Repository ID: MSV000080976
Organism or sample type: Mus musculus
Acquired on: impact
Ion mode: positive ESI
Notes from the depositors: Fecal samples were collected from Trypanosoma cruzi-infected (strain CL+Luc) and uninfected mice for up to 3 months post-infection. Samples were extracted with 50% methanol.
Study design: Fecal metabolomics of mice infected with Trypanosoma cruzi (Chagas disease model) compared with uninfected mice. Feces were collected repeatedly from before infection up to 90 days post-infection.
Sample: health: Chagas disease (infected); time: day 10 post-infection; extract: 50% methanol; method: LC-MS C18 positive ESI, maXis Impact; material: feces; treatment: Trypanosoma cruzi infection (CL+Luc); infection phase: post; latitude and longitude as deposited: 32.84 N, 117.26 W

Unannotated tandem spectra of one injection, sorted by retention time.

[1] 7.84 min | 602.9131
Peak m/z | int (%)
:--- | :---
576.886 | 100
599.409 | 99
576.385 | 91
175.137 | 90
117.095 | 89
233.177 | 75
547.697 | 68
375.199 | 61
491.280 | 49
569.394 | 45
165.094 | 44
103.044 | 39
115.079 | 37
99.086 | 36
433.244 | 36
601.357 | 35
157.125 | 33
157.106 | 31
371.238 | 30
317.156 | 29

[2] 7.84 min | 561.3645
Peak m/z | int (%)
:--- | :---
561.364 | 100
525.351 | 37
525.855 | 22
558.360 | 15
526.360 | 15
558.019 | 11
558.691 | 8
559.385 | 6
175.141 | 6
131.072 | 6
117.097 | 5
87.051 | 5
403.228 | 5
327.184 | 3
559.017 | 3
447.287 | 3

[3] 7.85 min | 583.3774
Peak m/z | int (%)
:--- | :---
583.376 | 100
554.375 | 6
117.096 | 4
175.138 | 3
547.364 | 2
157.128 | 2
389.217 | 2
447.258 | 2
389.251 | 2
554.866 | 2
131.073 | 2
145.089 | 2
118.102 | 2
564.349 | 2
331.174 | 1
339.300 | 1
528.022 | 1
132.105 | 1
547.860 | 1
255.168 | 1
371.258 | 1
528.337 | 1

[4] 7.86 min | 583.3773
Peak m/z | int (%)
:--- | :---
583.377 | 100
554.373 | 7
554.874 | 4
447.262 | 3
389.214 | 3
117.096 | 2
505.302 | 2
563.345 | 2
131.078 | 2
331.174 | 1
175.138 | 1
528.350 | 1
115.079 | 1
547.870 | 1
547.366 | 1
339.299 | 1
545.366 | 1
255.163 | 1
403.241 | 1

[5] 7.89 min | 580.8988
Peak m/z | int (%)
:--- | :---
554.373 | 100
117.097 | 75
554.870 | 61
175.136 | 52
447.259 | 46
505.304 | 40
389.218 | 40
339.291 | 37
157.128 | 33
233.180 | 33
145.094 | 29
563.364 | 28
579.361 | 24
313.200 | 23
255.158 | 22
331.178 | 22
115.080 | 21
186.110 | 21
547.362 | 20
313.170 | 20
331.211 | 19
577.396 | 19
447.304 | 18

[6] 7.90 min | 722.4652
Peak m/z | int (%)
:--- | :---
722.463 | 100
117.094 | 7
175.137 | 6
186.128 | 3
667.392 | 3
551.303 | 2
233.177 | 2
157.107 | 2
435.221 | 2
609.346 | 2
447.292 | 2
131.076 | 2
389.252 | 2
686.459 | 2
331.219 | 2
313.205 | 1
677.955 | 1
720.437 | 1
291.222 | 1
687.425 | 1
81.039 | 1
319.130 | 1
115.079 | 1
103.046 | 1
693.971 | 1
693.469 | 1
180.090 | 1
669.395 | 1

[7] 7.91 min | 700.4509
Peak m/z | int (%)
:--- | :---
700.451 | 100
117.096 | 6
175.137 | 5
233.177 | 2
103.044 | 2
681.400 | 2
507.279 | 2
115.080 | 2
131.075 | 2
623.360 | 2
157.109 | 2
99.085 | 2
186.129 | 2
331.209 | 2
87.048 | 2
671.450 | 2
389.250 | 1
306.281 | 1
447.297 | 1
449.232 | 1
664.933 | 1
565.321 | 1
371.243 | 1
313.206 | 1
664.455 | 1
133.090 | 1
255.158 | 1
215.149 | 1

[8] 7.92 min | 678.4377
Peak m/z | int (%)
:--- | :---
678.437 | 100
175.137 | 5
117.095 | 5
131.077 | 3
642.929 | 2
389.254 | 2
103.044 | 2
233.176 | 2
642.420 | 2
157.125 | 1
447.294 | 1
650.434 | 1
99.085 | 1
191.098 | 1
649.934 | 1
347.169 | 1
405.212 | 1
463.252 | 1
115.080 | 1
676.451 | 1
313.202 | 1
597.955 | 1
176.139 | 1
234.183 | 1
643.439 | 1
579.330 | 1
649.435 | 1
87.049 | 1

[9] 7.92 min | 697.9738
Peak m/z | int (%)
:--- | :---
175.137 | 100
117.097 | 92
694.462 | 76
233.179 | 58
694.962 | 56
157.127 | 33
507.275 | 32
671.942 | 30
681.405 | 29
389.249 | 28
671.449 | 27
131.074 | 26
623.371 | 26
103.043 | 23
157.107 | 23
664.444 | 21
115.082 | 20
624.372 | 19
291.221 | 18
565.320 | 18
118.097 | 18
235.121 | 18
331.213 | 17
429.291 | 17
87.053 | 16
108.090 | 15
158.078 | 15
187.101 | 15

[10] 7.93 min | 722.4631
Peak m/z | int (%)
:--- | :---
722.463 | 100
117.095 | 6
175.139 | 5
551.301 | 3
377.182 | 3
693.461 | 2
389.255 | 2
186.129 | 2
435.221 | 2
99.086 | 2
667.394 | 2
493.265 | 2
131.073 | 2
313.201 | 2
157.104 | 2
693.963 | 2
157.128 | 1
103.045 | 1
319.136 | 1
233.181 | 1
308.298 | 1
447.294 | 1
448.298 | 1
686.961 | 1
133.090 | 1
609.326 | 1
686.420 | 1
87.050 | 1

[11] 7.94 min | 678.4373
Peak m/z | int (%)
:--- | :---
678.437 | 100
117.096 | 8
175.137 | 4
649.437 | 2
389.253 | 2
233.179 | 2
637.372 | 2
521.288 | 2
463.254 | 2
405.213 | 2
347.167 | 2
103.044 | 2
186.127 | 2
642.430 | 2
579.333 | 1
157.125 | 1
371.243 | 1
313.206 | 1
131.074 | 1
115.081 | 1
157.106 | 1
87.048 | 1
215.150 | 1
249.140 | 1
650.440 | 1
447.302 | 1
81.037 | 1
505.336 | 1

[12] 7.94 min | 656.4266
Peak m/z | int (%)
:--- | :---
656.424 | 100
117.096 | 3
175.136 | 3
477.270 | 2
389.255 | 2
419.227 | 2
99.086 | 2
593.354 | 2
651.387 | 2
627.420 | 1
313.205 | 1
627.929 | 1
361.188 | 1
535.309 | 1
615.915 | 1
233.178 | 1
157.123 | 1
103.044 | 1
447.298 | 1
617.916 | 1
653.395 | 1
331.213 | 1
303.143 | 1
186.132 | 1
620.423 | 1
620.916 | 1
371.240 | 1
596.066 | 1

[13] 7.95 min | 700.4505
Peak m/z | int (%)
:--- | :---
700.449 | 100
117.096 | 6
175.136 | 4
186.126 | 2
373.215 | 2
157.105 | 2
681.403 | 2
565.323 | 2
158.080 | 2
391.194 | 2
233.179 | 2
449.236 | 2
313.197 | 1
157.128 | 1
447.291 | 1
671.442 | 1
389.252 | 1
333.151 | 1
87.050 | 1
115.081 | 1
623.366 | 1
215.150 | 1
275.115 | 1
367.191 | 1
103.044 | 1
177.119 | 1
507.277 | 1
131.073 | 1

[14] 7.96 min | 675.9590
Peak m/z | int (%)
:--- | :---
117.096 | 100
175.137 | 63
672.455 | 54
405.214 | 35
186.131 | 34
347.170 | 33
233.181 | 30
389.246 | 29
157.128 | 29
637.382 | 28
673.445 | 23
521.293 | 23
103.045 | 23
672.951 | 23
649.431 | 22
87.048 | 19
579.341 | 19
157.109 | 19
642.435 | 18
131.074 | 18
463.251 | 18
331.212 | 18
255.160 | 17
115.081 | 16
447.296 | 16
313.203 | 15
367.194 | 15
671.950 | 14

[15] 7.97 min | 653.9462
Peak m/z | int (%)
:--- | :---
117.095 | 100
175.136 | 87
651.399 | 76
99.087 | 69
477.270 | 67
233.179 | 65
593.354 | 57
157.107 | 54
627.419 | 54
535.308 | 51
103.045 | 50
419.232 | 48
627.916 | 43
361.190 | 41
389.255 | 41
615.922 | 41
652.397 | 41
205.112 | 36
313.203 | 35
157.124 | 33
650.420 | 32
186.130 | 27
620.416 | 26
115.080 | 25
87.049 | 25
108.091 | 25
478.263 | 23
371.242 | 20

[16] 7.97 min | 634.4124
Peak m/z | int (%)
:--- | :---
634.411 | 100
117.097 | 5
175.137 | 3
605.402 | 2
433.242 | 2
103.045 | 2
631.457 | 2
375.204 | 2
607.366 | 2
157.108 | 2
337.237 | 2
87.050 | 2
491.280 | 1
549.324 | 1
631.406 | 1
598.397 | 1
233.179 | 1
605.905 | 1
108.091 | 1
447.291 | 1
632.464 | 1
313.202 | 1
331.218 | 1
99.085 | 1
161.085 | 1
131.075 | 1
598.902 | 1
353.237 | 1

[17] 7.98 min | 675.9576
Peak m/z | int (%)
:--- | :---
672.449 | 100
117.096 | 91
672.957 | 58
175.137 | 55
405.207 | 43
103.043 | 39
389.255 | 37
521.293 | 36
347.168 | 35
637.370 | 34
649.935 | 33
157.108 | 32
115.080 | 31
233.180 | 31
579.346 | 31
291.219 | 29
313.204 | 27
638.380 | 27
215.149 | 26
371.236 | 26
463.251 | 24
186.132 | 23
87.049 | 23
108.091 | 22
131.076 | 21
642.415 | 20
99.087 | 20
447.295 | 19

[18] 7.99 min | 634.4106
Peak m/z | int (%)
:--- | :---
634.410 | 100
117.095 | 3
175.137 | 3
607.370 | 2
103.046 | 2
605.408 | 2
549.327 | 2
631.447 | 2
375.208 | 2
491.284 | 2
389.254 | 2
433.244 | 1
317.162 | 1
605.911 | 1
313.203 | 1
353.229 | 1
598.407 | 1
233.180 | 1
186.130 | 1
331.216 | 1
632.453 | 1
371.238 | 1
115.081 | 1
337.232 | 1
606.412 | 1
99.085 | 1
81.037 | 1
447.290 | 1

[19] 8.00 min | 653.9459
Peak m/z | int (%)
:--- | :---
650.433 | 100
117.096 | 55
477.272 | 52
175.137 | 44
593.353 | 44
651.395 | 41
233.180 | 37
627.425 | 37
157.109 | 36
419.222 | 34
650.938 | 34
389.252 | 32
361.190 | 32
615.913 | 28
103.044 | 28
205.110 | 26
99.088 | 24
620.421 | 22
652.396 | 20
172.094 | 20
255.158 | 20
535.306 | 19
313.200 | 18
429.281 | 18
234.181 | 18
594.358 | 18
371.245 | 18
331.215 | 16

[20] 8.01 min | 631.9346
Peak m/z | int (%)
:--- | :---
117.095 | 100
175.137 | 56
433.242 | 46
375.202 | 43
491.289 | 43
628.427 | 37
186.128 | 36
605.409 | 35
103.044 | 33
233.178 | 29
607.370 | 26
99.085 | 25
313.200 | 25
389.252 | 25
549.324 | 22
447.296 | 21
115.079 | 21
605.923 | 21
331.215 | 20
353.232 | 20
277.167 | 20
157.112 | 20
505.334 | 19
131.076 | 18
161.087 | 17
317.159 | 15
577.044 | 15
628.945 | 15

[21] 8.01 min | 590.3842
Peak m/z | int (%)
:--- | :---
590.383 | 100
554.373 | 36
554.872 | 20
411.362 | 9
555.371 | 8
447.294 | 6
175.137 | 5
131.073 | 5
505.341 | 5
587.554 | 4
313.201 | 4
385.230 | 4
587.408 | 4
532.691 | 4
157.105 | 3
588.431 | 3
403.242 | 3
331.216 | 3
519.318 | 3
389.253 | 3
555.873 | 3
461.275 | 3
189.118 | 2
117.097 | 2
563.370 | 2
289.216 | 2
343.172 | 2
569.326 | 2

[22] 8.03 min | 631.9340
Peak m/z | int (%)
:--- | :---
628.426 | 100
175.137 | 97
117.096 | 65
629.435 | 64
389.253 | 62
433.242 | 58
605.410 | 56
628.924 | 56
115.080 | 55
491.278 | 48
353.230 | 46
103.043 | 41
87.053 | 41
157.130 | 39
627.924 | 38
549.317 | 35
186.126 | 34
279.237 | 34
219.128 | 32
447.290 | 32
598.405 | 32
607.366 | 31
375.195 | 29
233.179 | 28
108.089 | 28
434.251 | 26
255.160 | 25
371.244 | 25

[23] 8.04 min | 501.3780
Peak m/z | int (%)
:--- | :---
501.378 | 100
499.366 | 23
498.359 | 4

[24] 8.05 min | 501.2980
Peak m/z | int (%)
:--- | :---
501.298 | 100
499.346 | 34
498.361 | 4
481.338 | 2
184.895 | 2
498.322 | 2

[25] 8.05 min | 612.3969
Peak m/z | int (%)
:--- | :---
612.397 | 100
279.235 | 5
175.137 | 5
583.395 | 4
117.096 | 3
389.216 | 2
233.180 | 2
313.199 | 2
389.254 | 2
447.251 | 2
583.902 | 2
280.236 | 2
117.061 | 2
487.334 | 2
121.106 | 2
87.049 | 1
297.246 | 1
563.346 | 1
609.370 | 1
505.307 | 1
583.858 | 1
131.077 | 1
135.119 | 1
261.221 | 1
576.888 | 1
225.107 | 1
233.140 | 1
109.106 | 1

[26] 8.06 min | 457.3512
Peak m/z | int (%)
:--- | :---
457.350 | 100
165.095 | 59
162.027 | 8
177.096 | 7
149.100 | 5
205.126 | 5
166.099 | 4
419.120 | 4
161.138 | 3
105.075 | 3
203.112 | 3
147.123 | 3
441.333 | 3
133.108 | 3
165.061 | 3

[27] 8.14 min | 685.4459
Peak m/z | int (%)
:--- | :---
685.444 | 100
117.096 | 5
175.137 | 5
651.394 | 4
419.227 | 3
535.306 | 3
477.264 | 2
103.045 | 2
186.132 | 2
389.256 | 2
99.086 | 2
157.107 | 2
157.127 | 2
656.447 | 2
593.357 | 2
361.186 | 2
233.177 | 2
131.076 | 1
447.293 | 1
656.945 | 1
115.080 | 1
594.352 | 1
597.946 | 1
313.200 | 1
683.481 | 1
133.089 | 1
87.050 | 1
205.111 | 1

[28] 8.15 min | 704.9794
Peak m/z | int (%)
:--- | :---
117.095 | 100
175.137 | 68
701.474 | 55
233.177 | 49
103.043 | 48
157.109 | 45
637.377 | 43
331.211 | 41
695.424 | 38
463.252 | 35
701.977 | 34
405.214 | 33
186.125 | 30
389.253 | 28
521.292 | 28
313.201 | 26
115.078 | 26
579.334 | 25
447.291 | 24
133.091 | 24
131.075 | 23
505.337 | 21
703.463 | 21
87.049 | 21
347.174 | 19
163.099 | 17
165.086 | 16
191.094 | 15

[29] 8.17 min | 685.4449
Peak m/z | int (%)
:--- | :---
685.444 | 100
117.095 | 6
175.137 | 5
477.265 | 4
651.395 | 3
103.045 | 3
389.254 | 3
233.178 | 3
593.347 | 3
157.109 | 2
419.223 | 2
361.184 | 2
535.303 | 2
313.200 | 2
656.445 | 2
99.084 | 1
505.338 | 1
186.129 | 1
331.211 | 1
81.036 | 1
429.285 | 1
131.076 | 1
597.953 | 1
594.354 | 1
599.949 | 1
652.389 | 1
656.950 | 1
447.293 | 1

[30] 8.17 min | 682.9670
Peak m/z | int (%)
:--- | :---
175.136 | 100
117.096 | 86
679.453 | 65
419.227 | 53
186.128 | 48
477.270 | 46
361.186 | 41
535.303 | 35
87.050 | 34
651.394 | 34
389.252 | 33
679.957 | 30
233.179 | 30
597.949 | 29
205.111 | 28
103.044 | 28
593.348 | 27
157.112 | 23
147.068 | 23
656.437 | 22
99.085 | 21
505.335 | 21
115.080 | 20
594.354 | 20
313.202 | 19
448.300 | 17
678.961 | 16
131.075 | 15

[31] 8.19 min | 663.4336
Peak m/z | int (%)
:--- | :---
663.432 | 100
117.096 | 5
175.136 | 4
433.243 | 3
661.459 | 3
607.366 | 3
491.287 | 3
447.294 | 2
389.251 | 2
103.045 | 2
375.203 | 2
549.325 | 2
157.106 | 2
99.085 | 2
157.126 | 1
186.125 | 1
634.436 | 1
233.173 | 1
371.248 | 1
634.935 | 1
161.089 | 1
131.076 | 1
313.202 | 1
505.334 | 1
487.329 | 1
87.051 | 1
255.161 | 1
317.163 | 1

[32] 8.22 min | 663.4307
Peak m/z | int (%)
:--- | :---
663.431 | 100
117.096 | 4
661.456 | 4
607.362 | 4
433.244 | 3
389.252 | 3
175.138 | 3
233.177 | 3
549.332 | 3
660.407 | 2
660.444 | 2
491.279 | 2
157.126 | 2
375.204 | 2
115.080 | 2
447.298 | 2
87.050 | 2
313.205 | 2
617.906 | 2
331.214 | 2
161.086 | 1
635.443 | 1
99.087 | 1
608.375 | 1
505.335 | 1
103.044 | 1
186.129 | 1
215.149 | 1

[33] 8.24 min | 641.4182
Peak m/z | int (%)
:--- | :---
641.419 | 100
117.095 | 6
612.416 | 5
175.139 | 3
447.298 | 3
621.386 | 2
331.214 | 2
563.346 | 2
581.721 | 2
389.257 | 2
429.282 | 2
313.200 | 2
505.308 | 2
255.161 | 2
115.080 | 1
233.179 | 1
157.128 | 1
389.218 | 1
612.911 | 1
175.100 | 1
117.057 | 1
133.092 | 1
593.381 | 1
447.260 | 1
197.116 | 1
581.386 | 1
331.181 | 1
639.334 | 1

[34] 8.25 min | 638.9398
Peak m/z | int (%)
:--- | :---
117.095 | 100
175.135 | 60
447.254 | 42
447.290 | 42
612.414 | 42
233.180 | 40
389.218 | 40
117.059 | 37
505.302 | 36
157.124 | 34
99.084 | 28
635.423 | 26
621.380 | 26
612.909 | 26
635.728 | 25
613.424 | 23
331.178 | 23
177.120 | 23
563.340 | 22
313.201 | 22
255.158 | 19
637.136 | 18
636.399 | 17
175.099 | 17
581.724 | 16
581.386 | 14
636.083 | 14
637.402 | 14

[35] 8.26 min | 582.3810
Peak m/z | int (%)
:--- | :---
582.382 | 100
447.292 | 15
580.367 | 14
175.137 | 14
389.255 | 11
117.096 | 8
481.264 | 7
131.076 | 7
331.210 | 6
255.157 | 6
81.037 | 5
145.090 | 5
83.090 | 5
115.079 | 5
505.331 | 5
89.067 | 4
580.695 | 4

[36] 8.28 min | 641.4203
Peak m/z | int (%)
:--- | :---
641.419 | 100
175.137 | 6
117.096 | 4
612.417 | 4
117.060 | 3
389.220 | 3
389.257 | 3
563.341 | 2
505.299 | 2
313.203 | 2
447.262 | 2
612.915 | 2
233.177 | 2
157.126 | 2
331.177 | 2
639.399 | 2
157.108 | 2
429.282 | 2
99.085 | 1
586.051 | 1
581.380 | 1
186.125 | 1
115.083 | 1
133.090 | 1
81.037 | 1
255.157 | 1
622.386 | 1
621.379 | 1

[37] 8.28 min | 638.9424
Peak m/z | int (%)
:--- | :---
117.096 | 100
635.436 | 92
581.243 | 87
612.411 | 62
175.136 | 58
621.381 | 54
637.314 | 54
525.185 | 50
505.307 | 48
108.092 | 44
612.916 | 42
563.340 | 41
117.059 | 39
447.264 | 35
637.418 | 32
131.074 | 31
389.217 | 31
636.411 | 31
186.129 | 30
99.087 | 30
635.929 | 29
393.086 | 28
157.128 | 26
564.364 | 25
306.285 | 22
255.161 | 22
331.213 | 21
582.247 | 21

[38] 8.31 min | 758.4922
Peak m/z | int (%)
:--- | :---
758.492 | 100
117.095 | 8
175.139 | 5
713.955 | 4
233.180 | 4
186.128 | 4
389.255 | 3
681.407 | 3
739.452 | 3
157.107 | 3
623.361 | 3
447.293 | 3
565.325 | 2
157.128 | 2
449.238 | 2
158.079 | 2
99.087 | 2
103.046 | 2
313.199 | 2
108.090 | 2
507.280 | 1
391.195 | 1
682.413 | 1
133.089 | 1
331.209 | 1
371.241 | 1
131.075 | 1
390.257 | 1

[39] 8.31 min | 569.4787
Peak m/z | int (%)
:--- | :---
253.221 | 100
235.209 | 69
567.367 | 65
567.704 | 59
281.253 | 55
217.199 | 53
135.121 | 43
263.241 | 41
133.105 | 31
245.230 | 30
123.123 | 28
161.137 | 28
121.105 | 28
149.136 | 26
111.121 | 24
151.116 | 24
175.155 | 22
97.107 | 22
137.100 | 21
83.091 | 21
153.132 | 20
147.121 | 19
151.152 | 19
137.138 | 19
179.145 | 18
163.153 | 18
254.222 | 18
193.161 | 15

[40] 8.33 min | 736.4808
Peak m/z | int (%)
:--- | :---
736.478 | 100
175.137 | 6
117.097 | 5
389.249 | 4
695.419 | 3
463.255 | 3
405.214 | 3
233.179 | 3
313.206 | 3
579.338 | 3
447.294 | 3
521.295 | 2
186.129 | 2
157.127 | 2
637.379 | 2
99.086 | 2
103.045 | 2
347.168 | 2
505.333 | 2
115.080 | 2
563.380 | 1
371.244 | 1
157.107 | 1
621.420 | 1
337.273 | 1
215.150 | 1
695.987 | 1
165.088 | 1

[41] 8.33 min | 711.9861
Peak m/z | int (%)
:--- | :---
117.096 | 100
175.138 | 75
186.129 | 46
419.225 | 40
709.438 | 37
447.294 | 30
103.044 | 28
593.356 | 28
233.179 | 27
389.255 | 25
651.397 | 23
535.315 | 21
87.049 | 21
115.079 | 20
108.090 | 19
710.439 | 19
371.240 | 18
708.470 | 18
157.109 | 18
157.127 | 18
505.339 | 18
331.209 | 17
477.271 | 17
685.458 | 17
313.200 | 17
708.981 | 17
176.138 | 16
103.081 | 14

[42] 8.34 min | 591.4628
Peak m/z | int (%)
:--- | :---
591.461 | 100
321.237 | 11
293.212 | 9
117.094 | 5
554.381 | 4
589.403 | 3
554.876 | 3
255.159 | 2
175.137 | 2
87.051 | 2
322.253 | 2
108.095 | 2
294.217 | 2
157.129 | 2

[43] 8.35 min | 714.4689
Peak m/z | int (%)
:--- | :---
714.466 | 100
117.096 | 5
175.137 | 5
103.044 | 4
477.269 | 3
651.396 | 3
186.128 | 3
709.432 | 3
389.254 | 2
535.310 | 2
447.293 | 2
157.125 | 2
593.350 | 2
419.229 | 2
313.201 | 2
505.336 | 1
371.244 | 1
157.109 | 1
147.069 | 1
233.176 | 1
81.036 | 1
361.189 | 1
710.437 | 1
448.299 | 1
87.051 | 1
331.209 | 1
478.268 | 1
685.461 | 1

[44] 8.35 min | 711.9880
Peak m/z | int (%)
:--- | :---
117.096 | 100
175.136 | 83
709.438 | 75
99.086 | 54
593.354 | 47
361.185 | 45
233.178 | 44
708.463 | 44
709.125 | 43
115.081 | 42
157.108 | 40
447.295 | 40
103.044 | 39
389.252 | 37
313.202 | 37
157.127 | 37
477.272 | 36
651.388 | 36
708.791 | 34
186.130 | 34
419.232 | 34
87.049 | 30
710.442 | 29
685.456 | 25
505.330 | 25
535.312 | 23
205.112 | 21
172.094 | 20

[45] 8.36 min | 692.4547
Peak m/z | int (%)
:--- | :---
692.453 | 100
117.096 | 5
175.136 | 3
607.368 | 3
331.211 | 3
491.282 | 3
663.447 | 2
665.412 | 2
389.249 | 2
447.295 | 2
433.243 | 2
549.328 | 2
233.177 | 2
157.108 | 2
81.038 | 2
157.125 | 2
375.200 | 2
103.044 | 2
663.946 | 2
186.132 | 2
689.444 | 2
99.087 | 1
115.081 | 1
505.334 | 1
634.747 | 1
666.429 | 1
313.203 | 1
161.086 | 1

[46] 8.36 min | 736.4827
Peak m/z | int (%)
:--- | :---
736.481 | 100
117.096 | 8
175.135 | 7
695.424 | 4
447.298 | 4
157.105 | 4
157.126 | 4
389.252 | 3
103.044 | 3
463.253 | 3
233.176 | 3
347.167 | 2
131.076 | 2
331.211 | 2
390.258 | 2
505.344 | 2
579.341 | 2
696.417 | 2
679.471 | 2
186.128 | 2
99.084 | 2
637.362 | 2
405.208 | 2
525.351 | 2
177.121 | 1
371.239 | 1
621.421 | 1
81.038 | 1

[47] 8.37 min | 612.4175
Peak m/z | int (%)
:--- | :---
612.417 | 100
117.096 | 5
447.293 | 4
175.136 | 4
505.340 | 4
389.251 | 3
313.203 | 3
331.213 | 2
133.092 | 2
99.087 | 2
563.380 | 2
557.043 | 1
177.118 | 1
609.398 | 1
371.241 | 1
390.257 | 1
87.051 | 1
255.165 | 1
556.706 | 1
429.285 | 1
448.297 | 1
579.379 | 1
291.225 | 1
89.064 | 1
233.184 | 1
107.089 | 1
157.110 | 1

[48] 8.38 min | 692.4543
Peak m/z | int (%)
:--- | :---
692.453 | 100
117.096 | 5
607.371 | 3
175.137 | 3
233.177 | 3
433.243 | 3
375.205 | 3
389.252 | 3
491.281 | 2
157.108 | 2
549.325 | 2
99.085 | 2
665.414 | 2
87.050 | 2
447.287 | 2
186.129 | 2
663.451 | 2
689.458 | 2
157.129 | 2
115.080 | 1
313.199 | 1
505.346 | 1
630.415 | 1
550.328 | 1
331.214 | 1
630.087 | 1
133.089 | 1
563.384 | 1

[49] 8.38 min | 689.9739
Peak m/z | int (%)
:--- | :---
117.097 | 100
175.137 | 48
103.046 | 47
233.178 | 44
186.128 | 41
389.251 | 35
433.243 | 34
491.290 | 34
157.125 | 32
375.200 | 30
665.408 | 27
505.338 | 27
99.085 | 24
161.085 | 24
549.327 | 23
607.368 | 22
313.205 | 20
686.446 | 20
118.099 | 19
166.132 | 17
157.107 | 17
663.434 | 16
492.294 | 16
89.067 | 15
108.092 | 15
331.214 | 15
630.422 | 15
133.090 | 15

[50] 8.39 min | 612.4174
Peak m/z | int (%)
:--- | :---
612.415 | 100
505.338 | 7
175.137 | 6
117.097 | 6
447.294 | 5
389.255 | 4
563.377 | 4
331.214 | 4
313.205 | 3
448.303 | 3
157.108 | 3
233.178 | 2
186.128 | 2
525.289 | 2
564.367 | 2
87.049 | 2
506.314 | 2
609.399 | 1
390.240 | 1
487.330 | 1
371.237 | 1
610.734 | 1
133.089 | 1

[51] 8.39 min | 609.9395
Peak m/z | int (%)
:--- | :---
117.096 | 100
606.718 | 98
447.293 | 91
389.255 | 86
369.355 | 81
505.335 | 59
563.377 | 50
233.177 | 47
313.203 | 44
175.138 | 41
606.388 | 39
331.216 | 33
390.254 | 33
115.079 | 29
257.233 | 28
448.301 | 27
255.162 | 25
607.401 | 25
607.040 | 24
166.094 | 24
370.360 | 24
157.126 | 23
371.240 | 23
429.288 | 23
99.086 | 21
186.127 | 21
177.168 | 20
303.233 | 20
